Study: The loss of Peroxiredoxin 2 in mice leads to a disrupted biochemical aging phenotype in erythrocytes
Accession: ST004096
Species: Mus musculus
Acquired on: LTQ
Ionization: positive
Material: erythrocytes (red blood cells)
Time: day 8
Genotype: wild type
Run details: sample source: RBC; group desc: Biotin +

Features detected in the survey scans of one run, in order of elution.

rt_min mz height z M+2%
2.60 298.6 2.5e4 - -
2.60 335.0 2.3e4 - -
2.60 446.1 2.3e4 - -
2.60 448.1 2.3e4 - -
2.60 363.1 2.2e4 - -
2.60 445.0 2.2e4 - -
2.60 434.5 2.1e4 - -
2.60 389.3 1.8e4 - -
2.60 436.9 1.6e4 - -
2.60 312.6 1.6e4 - -
2.60 577.8 1.6e4 - -
2.60 277.1 1.4e4 - -
2.60 308.8 1.3e4 - -
2.60 282.1 1.2e4 - -
2.60 440.2 1.1e4 - -
2.60 450.0 1.1e4 - -
2.60 388.2 1.1e4 - -
2.61 374.9 8.6e4 1 11
2.61 573.9 5.3e4 - -
2.61 350.9 1.4e4 - -
2.61 405.2 1.3e4 - -
2.62 589.9 3.3e4 - -
2.62 423.2 2.2e4 1 -
2.62 588.9 1.8e4 - -
2.62 757.2 1.6e4 1 -
2.62 316.9 1.5e4 - -
2.62 428.1 1.1e4 - -
2.62 590.9 8.6e4 1 12
2.62 574.5 8.3e4 1 18
2.62 245.0 6.2e4 - -
2.62 244.0 6.1e4 - -
2.62 622.8 5.9e4 1 -
2.62 422.0 4.5e4 - -
2.62 302.0 4.0e4 - -
2.62 223.1 3.8e4 - -
2.62 453.5 3.4e4 - -
2.62 600.9 3.2e4 1 -
2.62 431.1 3.2e4 - -
2.62 433.2 2.8e4 - -
2.62 774.2 2.7e4 - -
